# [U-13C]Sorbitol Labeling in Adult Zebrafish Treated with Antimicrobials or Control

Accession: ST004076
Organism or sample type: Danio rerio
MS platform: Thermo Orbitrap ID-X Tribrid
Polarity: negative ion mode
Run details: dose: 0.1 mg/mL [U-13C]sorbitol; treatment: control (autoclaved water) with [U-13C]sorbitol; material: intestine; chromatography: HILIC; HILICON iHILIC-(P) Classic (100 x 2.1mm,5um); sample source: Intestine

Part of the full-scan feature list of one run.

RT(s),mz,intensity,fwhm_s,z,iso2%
643,171.013,4.7e3,8,-,-
643,205.035,1.2e4,8,1,-
643,495.043,5.2e3,6,-,-
644,73.030,5.7e4,2,-,-
644,193.035,8.5e3,27,1,-
645,89.025,1.1e5,7,-,-
645,188.056,3.1e4,5,1,-
645,141.021,7.2e3,29,-,-
645,174.017,5.1e3,10,-,-
646,68.996,3.1e4,21,-,-
646,125.900,3.5e4,4,-,-
647,141.020,2.2e4,31,-,-
647,141.020,1.6e4,27,-,-
647,112.988,7.7e3,26,-,-
647,101.025,5.6e3,5,-,-
648,121.031,4.1e3,10,-,-
648,300.049,2.5e4,7,-,-
648,216.135,6.6e3,10,-,-
648,487.100,4.6e3,8,1,-
649,89.025,1.2e5,4,-,-
649,547.122,1.1e4,8,1,-
650,78.959,4.9e4,3,-,-
651,89.025,1.1e5,4,-,-
651,99.009,3.7e4,4,-,-
651,146.966,5.6e4,10,-,-
651,124.017,1.7e4,8,-,-
651,171.041,3.8e3,8,-,-
652,119.038,6.0e3,15,-,-
653,118.023,1.1e5,11,1,-
654,201.997,6.2e3,9,-,-
656,125.900,3.2e4,4,-,-
656,89.025,9.2e4,2,-,-
656,142.016,6.7e3,9,-,-
656,303.013,6.3e3,6,-,-
657,174.042,4.7e3,3,-,-
657,217.005,8.7e3,8,-,-
658,281.031,2.5e4,7,1,-
658,222.015,2.2e4,8,-,-
659,73.030,1.2e5,4,-,-
659,239.034,1.6e4,8,1,5
659,103.041,7.2e3,4,-,-
659,125.900,3.0e4,7,-,-
659,229.012,2.6e4,7,1,-
660,131.035,1.1e5,5,1,-
660,168.991,4.8e4,5,1,-
660,87.045,4.3e3,5,-,-
661,174.041,6.3e4,4,1,-
661,245.125,4.3e3,8,-,-
662,259.970,4.9e3,4,-,-
663,237.989,3.3e4,5,-,-
663,68.996,4.0e3,2,-,-
663,217.121,4.6e3,10,-,-
664,174.042,6.2e3,4,-,-
664,266.968,5.1e3,6,-,-
664,140.917,4.8e3,10,-,-
665,117.020,1.5e5,2,-,-
665,217.119,6.3e3,8,-,-
666,216.930,1.0e4,4,-,-
666,196.951,5.4e3,9,-,-
666,198.920,4.1e3,10,-,-
666,194.954,4.0e3,10,-,-
666,98.974,3.4e4,10,-,-
666,216.929,2.5e4,11,-,-
666,141.014,4.1e3,5,-,-
667,174.949,8.9e3,13,-,-
668,390.901,2.4e4,8,-,-
668,272.934,4.7e3,16,-,-
668,314.906,1.3e4,10,-,-
668,412.883,6.4e3,17,-,-
669,445.018,1.6e4,8,-,-
669,198.918,5.9e3,10,-,-
669,174.947,1.3e4,18,-,-
669,123.903,1.1e4,5,-,-
670,178.973,8.9e4,16,-,-
671,155.003,1.1e4,7,-,-
672,156.992,1.3e4,5,-,-
672,281.045,5.2e3,10,1,-
672,255.235,6.4e3,10,-,-
672,142.022,6.0e3,13,-,-
673,141.019,1.3e4,6,-,-
674,141.014,4.5e3,5,-,-
675,78.960,2.5e4,13,-,-
676,89.025,1.1e5,8,-,-
676,157.125,4.3e3,6,-,-
677,182.013,4.5e3,7,-,-
677,134.047,4.2e3,13,-,-
678,125.900,2.9e4,8,-,-
678,336.888,4.3e3,9,-,-
678,333.059,3.9e3,8,-,-
679,120.038,1.1e4,6,-,-
679,159.965,6.9e3,12,-,-
680,89.025,1.2e5,4,1,-
680,161.045,4.7e3,10,-,-
682,114.936,1.9e4,9,-,-
683,89.025,1.3e5,4,-,-
684,140.917,6.0e3,20,-,-
684,260.975,4.9e3,16,-,-
684,224.023,4.4e3,8,-,-
684,120.038,1.7e4,7,-,-
686,123.902,9.5e4,27,-,-
686,217.119,4.9e3,10,-,-
687,68.996,3.9e4,22,-,-
687,146.966,5.7e4,10,-,-
687,128.010,4.1e3,23,-,-
688,229.012,5.2e4,11,-,-
688,132.868,6.4e3,25,-,-
689,83.025,1.9e4,22,-,-
689,125.900,3.9e4,19,-,-
689,156.991,2.4e4,55,-,-
690,255.075,5.4e3,9,-,-
692,89.025,1.3e5,12,-,-
692,141.021,1.3e4,2,-,-
692,558.065,3.8e4,8,1,5
695,129.019,2.6e4,5,1,-
695,89.025,1.2e5,3,-,-
696,322.045,4.0e4,10,1,-
696,177.040,6.5e3,12,-,-
696,314.014,4.2e3,8,-,-
696,192.018,9.2e4,7,1,-
696,232.011,4.2e4,7,-,-
696,221.060,2.1e4,8,1,-
696,210.033,5.6e3,8,-,-
697,211.027,4.4e3,7,-,-
698,211.025,4.5e3,7,-,-
698,116.935,3.8e3,8,-,-
698,120.981,1.1e4,7,-,-
698,421.064,1.1e4,6,1,-
698,67.342,9.0e3,2,-,-
699,89.025,1.2e5,4,-,-
700,141.019,1.7e4,6,-,-
700,210.034,7.6e3,8,-,-
700,87.009,4.9e3,9,-,-
700,145.050,4.4e3,48,-,-
700,270.103,3.9e3,8,-,-
701,67.342,2.9e4,5,-,-
701,210.035,5.0e3,4,-,-
701,243.011,4.2e3,4,-,-
701,180.030,7.7e3,17,-,-
701,302.523,4.7e3,4,-,-
702,323.028,4.4e3,8,-,-
702,230.125,4.0e3,10,-,-
702,67.342,3.8e4,7,-,-
702,445.053,2.8e4,7,1,-
702,283.264,9.1e3,46,1,-
702,111.020,7.4e3,7,-,-
702,256.236,4.8e3,26,-,-
703,628.056,4.2e4,9,1,-
703,111.020,7.4e3,9,-,-
703,306.076,6.3e3,43,-,-
703,282.038,5.2e3,5,-,-
704,67.343,4.2e4,6,-,-
704,293.176,1.3e4,39,-,-
704,143.035,8.3e3,40,1,-
704,67.454,7.6e3,5,-,-
704,141.020,2.0e4,5,-,-
705,241.011,1.2e4,8,1,-
706,203.104,4.2e4,6,1,-
707,255.233,2.4e4,46,-,-
708,101.025,1.3e5,9,-,-
710,613.140,5.0e3,8,1,-
711,103.040,3.3e4,50,-,-
711,265.042,1.0e4,9,-,-
711,89.024,1.4e5,7,-,-
711,202.119,7.2e3,11,1,-
713,125.900,4.0e4,6,-,-
714,141.014,9.0e3,6,-,-
714,508.025,4.5e3,8,-,-
714,448.004,1.7e4,8,1,-
714,157.123,1.3e4,49,-,-
714,174.992,4.5e3,29,-,-
715,217.003,4.3e4,26,-,-
715,202.079,7.6e3,43,-,-
716,201.025,7.8e3,32,-,-
716,243.009,7.7e3,50,-,-
716,270.103,4.3e3,17,-,-
716,123.902,1.0e5,18,-,-
716,120.038,1.9e4,8,-,-
717,162.982,4.4e4,48,-,-
717,68.996,3.9e4,23,-,-
717,116.072,1.4e4,29,-,-
717,121.031,4.4e3,12,-,-
717,96.970,1.3e5,2,-,-
717,141.020,2.6e4,7,-,-
717,119.037,1.6e4,5,-,-
717,248.973,6.3e3,52,-,-
718,163.025,2.1e4,7,1,-
719,155.002,1.2e5,54,-,-
719,83.025,1.8e4,19,-,-
719,89.025,1.3e5,10,-,-
719,182.989,1.1e5,51,1,1
719,94.981,5.4e4,11,-,-
719,121.029,5.3e3,14,-,-
720,125.900,4.0e4,6,-,-
720,99.006,3.2e4,16,-,-
720,146.024,4.5e3,55,-,-
721,73.030,3.2e4,48,-,-
721,75.009,9.0e3,23,-,-
721,141.019,2.6e4,7,-,-
721,82.041,4.7e3,10,-,-
721,121.032,4.1e3,7,-,-
722,115.004,7.1e4,2,-,-
722,146.966,6.5e4,7,-,-
724,96.970,1.1e5,16,-,-
724,125.900,3.4e4,9,-,-
724,78.959,3.4e4,6,-,-
724,71.014,9.6e3,4,-,-
724,293.178,6.3e3,4,-,-
725,120.039,5.7e3,3,-,-
725,72.993,4.2e3,5,-,-
727,116.072,4.6e3,5,-,-
728,156.992,3.9e3,4,-,-
728,133.017,8.5e4,7,1,52
728,217.992,5.6e3,12,-,-
729,289.034,2.9e4,10,1,-
730,71.014,2.4e4,8,1,-
731,116.008,4.2e3,10,-,-
733,162.984,1.2e4,5,-,-
733,141.013,3.9e3,4,-,-
735,260.125,4.9e3,8,-,-
736,120.038,1.1e4,2,-,-
736,384.033,7.4e3,10,1,-
737,125.900,3.2e4,5,-,-
737,283.266,4.1e3,7,-,-
737,112.999,6.8e3,8,-,-
737,319.043,4.1e3,8,-,-
738,89.025,1.2e5,4,-,-
738,78.959,2.7e4,8,-,-
738,75.009,4.5e3,13,-,-
739,68.996,4.0e4,10,-,-
740,121.031,4.4e3,11,-,-
741,112.052,4.8e3,6,-,-
743,165.019,8.6e3,11,1,-
743,243.011,5.6e3,13,-,-
743,71.014,2.2e4,7,-,-
743,120.038,1.7e4,10,-,-
743,116.007,6.9e3,8,-,-
743,121.029,5.9e3,60,1,-
745,129.056,6.6e3,63,-,-
745,115.006,4.4e3,7,-,-
746,141.019,2.2e4,13,-,-
746,156.946,1.5e4,16,-,-
746,99.007,3.4e4,2,-,-
746,112.999,7.3e3,16,-,-
748,123.902,9.7e4,22,-,-
748,68.996,4.0e4,4,-,-
748,121.031,5.2e3,9,-,-
749,89.024,1.4e5,4,1,-
749,114.936,2.9e4,16,-,-
749,78.959,2.8e4,5,-,-
751,125.900,4.6e4,8,-,-
751,117.019,1.6e4,61,-,-
751,147.030,5.1e3,46,-,-
754,99.006,4.8e4,29,-,-
754,101.024,1.3e4,58,-,-
754,131.035,6.1e3,57,-,-
754,89.024,1.4e5,8,-,-
754,142.020,6.7e4,31,-,-
754,135.030,8.8e3,11,-,-
754,134.894,4.6e3,24,-,-
755,68.996,3.5e4,4,-,-
755,76.970,4.0e3,21,-,-
755,141.020,2.8e4,21,-,-
757,141.021,1.7e4,5,-,-
758,121.031,4.5e3,10,-,-
759,78.959,2.6e4,11,-,-
759,118.993,1.2e4,20,-,-
761,255.233,2.1e4,61,-,-
761,341.025,6.9e3,10,-,-
762,565.048,6.2e4,9,1,4
762,112.987,8.2e3,15,-,-
762,587.029,5.4e3,9,1,-
763,89.025,1.3e5,6,-,-
763,78.959,2.2e4,23,-,-
763,425.081,8.1e3,10,1,-
763,103.040,3.5e4,30,-,-
764,202.079,7.4e3,58,-,-
766,174.959,4.2e3,32,-,-
767,68.996,4.6e4,5,-,-
768,120.038,2.4e4,21,-,-
768,121.031,5.5e3,13,1,-
769,83.025,2.0e4,42,-,-
769,88.004,5.9e3,27,-,-
769,113.000,4.0e3,5,-,-
769,68.996,4.8e4,28,-,-
769,149.944,5.6e3,61,-,-
770,146.966,1.1e5,26,-,-
771,89.024,1.4e5,10,-,-
771,88.040,9.6e3,48,-,-
772,223.020,9.0e3,56,-,-
772,141.013,6.7e3,10,-,-
772,204.970,5.4e3,51,-,-
772,246.981,5.2e3,28,-,-
772,145.050,4.4e3,50,-,-
773,181.009,7.3e3,52,1,-
773,101.061,4.8e3,41,-,-
774,89.025,1.4e5,2,-,-
774,114.936,3.2e4,24,-,-
774,270.101,6.1e3,59,-,-
775,141.014,6.2e3,7,-,-
775,76.970,4.1e3,15,-,-
775,89.024,1.4e5,4,-,-
776,147.946,1.4e4,60,-,-
776,143.021,8.2e3,66,-,-
777,143.991,8.8e3,27,-,-
777,120.038,2.2e4,19,-,-
777,75.009,1.0e4,50,-,-
777,98.025,4.1e3,19,-,-
778,127.897,7.5e3,63,-,-
778,82.041,4.9e3,59,-,-
779,156.946,2.1e4,31,-,-
779,115.040,6.3e3,51,-,-
780,124.040,5.4e3,6,-,-
780,89.024,1.4e5,4,1,-
780,125.900,3.3e4,7,-,-
780,116.928,4.4e3,53,-,-
781,73.029,3.4e4,38,-,-
781,123.902,1.0e5,36,-,-
781,116.934,1.3e4,41,-,-
781,101.025,1.2e4,2,-,-
782,278.941,5.8e3,25,-,-
782,174.959,4.8e3,25,-,-
783,103.040,3.8e4,28,-,-
783,130.087,3.2e4,62,-,-
783,87.009,1.1e4,49,-,-
783,196.938,1.1e4,28,-,-
783,402.995,2.0e4,8,-,-
783,128.035,8.5e3,56,-,-
783,88.040,8.2e3,19,-,-
783,174.992,5.7e3,57,-,-
784,94.981,6.2e4,62,-,-
784,147.030,4.5e3,12,-,-
785,182.989,1.2e5,62,1,-
785,125.900,4.4e4,6,-,-
785,99.007,4.4e4,3,-,-
785,114.936,3.8e4,19,-,-
785,112.052,1.2e4,57,-,-
785,243.009,7.7e3,62,-,-
786,123.902,9.9e4,5,-,-
786,111.020,4.6e3,62,-,-
786,127.015,6.5e3,57,-,-
787,141.012,6.3e3,4,-,-
787,124.040,4.7e3,11,-,-
789,78.959,1.9e4,2,-,-
789,141.013,5.8e3,4,-,-
789,125.900,3.9e4,5,-,-
789,168.981,1.9e4,7,-,-
789,116.072,1.4e4,62,-,-
789,341.026,6.3e3,7,-,-
789,99.020,5.0e3,57,-,-
789,128.036,4.4e3,5,-,-
789,142.996,4.2e3,57,-,-
790,78.959,1.4e4,3,-,-
790,112.987,9.3e3,14,-,-
791,89.025,1.3e5,8,-,-
791,121.031,5.1e3,19,-,-
792,89.025,1.2e5,4,-,-
792,119.037,1.2e4,21,-,-
794,96.970,3.5e4,5,-,-
794,125.900,3.2e4,4,-,-
794,112.052,7.3e3,2,-,-
794,112.988,7.0e3,11,-,-
794,99.008,4.1e3,2,-,-
794,132.868,6.4e3,54,-,-
794,250.039,5.0e3,7,-,-
795,173.009,4.0e3,5,-,-
795,101.025,4.1e3,11,-,-
797,94.981,8.2e3,5,-,-
798,156.987,3.6e4,8,-,-
798,180.030,1.5e4,8,-,-
799,180.032,5.1e3,9,-,-
799,179.046,5.0e3,11,-,-
799,352.214,4.6e3,5,-,-
799,156.986,3.4e4,3,-,-
799,78.959,1.9e4,4,-,-
800,114.981,8.1e3,9,-,-
800,149.945,5.8e3,9,-,-
801,310.935,8.9e4,9,1,-
801,156.987,6.5e4,3,-,-
801,294.903,2.5e4,8,-,-
801,149.945,6.6e3,7,-,-
801,142.975,3.0e4,14,-,-
801,156.981,1.4e4,6,-,-
801,156.983,1.4e4,6,-,-
801,392.881,1.3e4,9,-,-
801,156.928,1.1e4,5,-,-
801,132.947,1.0e4,5,-,-
801,130.088,5.3e3,3,-,-
801,143.971,5.0e3,7,-,-
801,212.959,4.5e3,5,-,-
802,114.980,1.7e4,16,-,-
802,194.946,3.9e3,12,-,-
802,505.990,5.9e4,8,1,-
802,217.005,1.1e4,25,-,-
802,506.889,9.6e3,6,-,-
802,158.985,7.9e3,4,-,-
802,296.902,4.8e3,8,-,-
802,263.477,4.1e3,5,-,-
803,543.946,2.4e4,8,-,-
803,426.023,2.0e4,7,-,-
803,581.902,7.2e3,7,-,-
